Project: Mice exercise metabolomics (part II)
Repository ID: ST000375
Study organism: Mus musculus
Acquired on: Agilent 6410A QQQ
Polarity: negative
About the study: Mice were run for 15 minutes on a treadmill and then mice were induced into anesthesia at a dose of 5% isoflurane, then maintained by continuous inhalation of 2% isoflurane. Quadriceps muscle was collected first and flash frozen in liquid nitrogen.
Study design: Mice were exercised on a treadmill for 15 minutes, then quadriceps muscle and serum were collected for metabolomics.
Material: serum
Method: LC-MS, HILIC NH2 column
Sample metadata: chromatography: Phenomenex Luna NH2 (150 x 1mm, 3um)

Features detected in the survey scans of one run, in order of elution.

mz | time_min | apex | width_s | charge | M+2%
230.922 | 26.79 | 7.6e2 | 15 | - | -
253.023 | 26.79 | 6.8e2 | 18 | - | -
663.352 | 26.81 | 1.0e3 | 19 | - | -
208.075 | 26.83 | 1.3e3 | 7 | - | -
505.278 | 26.83 | 1.1e3 | 13 | - | -
211.937 | 26.83 | 1.1e3 | 31 | - | -
248.051 | 26.83 | 1.1e3 | 10 | - | -
186.978 | 26.83 | 9.9e2 | 13 | - | -
447.276 | 26.83 | 9.0e2 | 18 | - | -
339.039 | 26.84 | 1.2e3 | 10 | - | -
209.070 | 26.84 | 1.1e3 | 17 | - | -
416.275 | 26.84 | 8.9e2 | 19 | - | -
472.248 | 26.84 | 8.9e2 | 5 | - | -
489.283 | 26.86 | 1.9e3 | 19 | - | -
219.850 | 26.86 | 1.6e3 | 17 | - | -
171.142 | 26.86 | 1.5e3 | 15 | - | -
325.023 | 26.86 | 1.4e3 | 8 | - | -
461.277 | 26.86 | 1.3e3 | 15 | - | -
488.283 | 26.86 | 1.2e3 | 14 | - | -
192.074 | 26.86 | 1.1e3 | 12 | - | -
315.258 | 26.86 | 1.0e3 | 11 | - | -
529.295 | 26.86 | 8.4e2 | 22 | - | -
459.308 | 26.86 | 7.7e2 | 11 | - | -
449.292 | 26.88 | 1.3e3 | 9 | - | -
463.274 | 26.88 | 9.5e2 | 9 | - | -
470.260 | 26.89 | 1.1e3 | 19 | - | -
607.386 | 26.89 | 8.7e2 | 9 | - | -
434.297 | 26.89 | 7.4e2 | 18 | - | -
499.286 | 26.89 | 7.1e2 | 11 | - | -
285.103 | 26.91 | 1.5e3 | 9 | - | -
501.270 | 26.91 | 1.4e3 | 15 | - | -
477.270 | 26.91 | 1.4e3 | 41 | - | -
449.297 | 26.91 | 1.3e3 | 29 | 1 | -
313.917 | 26.91 | 1.1e3 | 16 | - | -
407.286 | 26.91 | 8.9e2 | 35 | - | -
679.366 | 26.91 | 6.7e2 | 23 | - | -
287.920 | 26.93 | 2.0e3 | 12 | - | -
272.891 | 26.93 | 1.1e3 | 17 | - | -
230.994 | 26.93 | 1.1e3 | 10 | - | -
663.358 | 26.93 | 1.0e3 | 7 | - | -
335.914 | 26.93 | 8.3e2 | 8 | - | -
444.982 | 26.94 | 1.5e3 | 12 | - | -
444.251 | 26.94 | 1.3e3 | 12 | - | -
515.291 | 26.94 | 1.2e3 | 56 | - | -
519.279 | 26.94 | 1.0e3 | 31 | - | -
513.308 | 26.94 | 9.7e2 | 9 | - | -
486.262 | 26.94 | 8.6e2 | 33 | - | -
345.099 | 26.94 | 8.2e2 | 15 | - | -
432.270 | 26.94 | 7.2e2 | 18 | - | -
472.257 | 26.94 | 6.6e2 | 9 | - | -
505.283 | 26.96 | 1.1e3 | 24 | - | -
470.268 | 26.96 | 1.1e3 | 8 | - | -
504.289 | 26.96 | 9.3e2 | 27 | - | -
499.292 | 26.96 | 8.8e2 | 9 | - | -
501.273 | 26.98 | 1.3e3 | 13 | - | -
644.963 | 26.98 | 1.2e3 | 20 | - | -
661.376 | 26.98 | 1.1e3 | 40 | - | -
447.284 | 26.98 | 1.1e3 | 7 | - | -
459.314 | 26.98 | 9.8e2 | 28 | - | -
581.375 | 26.98 | 9.6e2 | 32 | - | -
480.977 | 26.98 | 8.4e2 | 20 | - | -
330.926 | 27.03 | 1.9e3 | 11 | - | -
171.145 | 27.03 | 1.5e3 | 6 | - | -
177.046 | 27.03 | 9.0e2 | 14 | - | -
430.978 | 27.03 | 8.9e2 | 19 | - | -
212.937 | 27.03 | 8.4e2 | 25 | - | -
416.278 | 27.03 | 8.1e2 | 10 | - | -
304.175 | 27.03 | 7.1e2 | 4 | - | -
209.942 | 27.04 | 2.2e3 | 6 | - | -
119.036 | 27.04 | 2.0e3 | 10 | - | -
311.915 | 27.04 | 8.7e2 | 11 | - | -
241.224 | 27.04 | 8.4e2 | 22 | - | -
497.287 | 27.04 | 8.1e2 | 6 | - | -
259.823 | 27.04 | 7.9e2 | 4 | - | -
274.885 | 27.04 | 6.6e2 | 16 | - | -
174.066 | 27.06 | 1.4e3 | 35 | - | -
271.166 | 27.06 | 1.3e3 | 5 | - | -
439.120 | 27.06 | 9.7e2 | 10 | - | -
209.071 | 27.06 | 8.8e2 | 10 | - | -
694.957 | 27.06 | 7.8e2 | 14 | - | -
473.283 | 27.06 | 7.1e2 | 21 | - | -
197.814 | 27.08 | 2.0e3 | 31 | - | -
297.830 | 27.08 | 1.8e3 | 6 | - | -
635.362 | 27.08 | 1.5e3 | 40 | 1 | 61
299.827 | 27.08 | 1.4e3 | 22 | - | -
461.283 | 27.08 | 1.4e3 | 9 | - | -
366.895 | 27.08 | 1.4e3 | 44 | - | -
280.991 | 27.08 | 1.1e3 | 9 | - | -
199.808 | 27.08 | 1.1e3 | 16 | - | -
488.287 | 27.08 | 1.0e3 | 17 | - | -
465.292 | 27.08 | 7.4e2 | 29 | - | -
489.285 | 27.09 | 2.0e3 | 35 | - | -
663.357 | 27.09 | 8.0e2 | 13 | - | -
529.287 | 27.09 | 7.3e2 | 8 | - | -
463.281 | 27.11 | 9.9e2 | 27 | - | -
390.262 | 27.11 | 9.3e2 | 26 | - | -
437.270 | 27.11 | 9.0e2 | 12 | - | -
271.161 | 27.13 | 1.2e3 | 6 | - | -
249.980 | 27.13 | 9.2e2 | 15 | - | -
259.925 | 27.13 | 9.0e2 | 12 | - | -
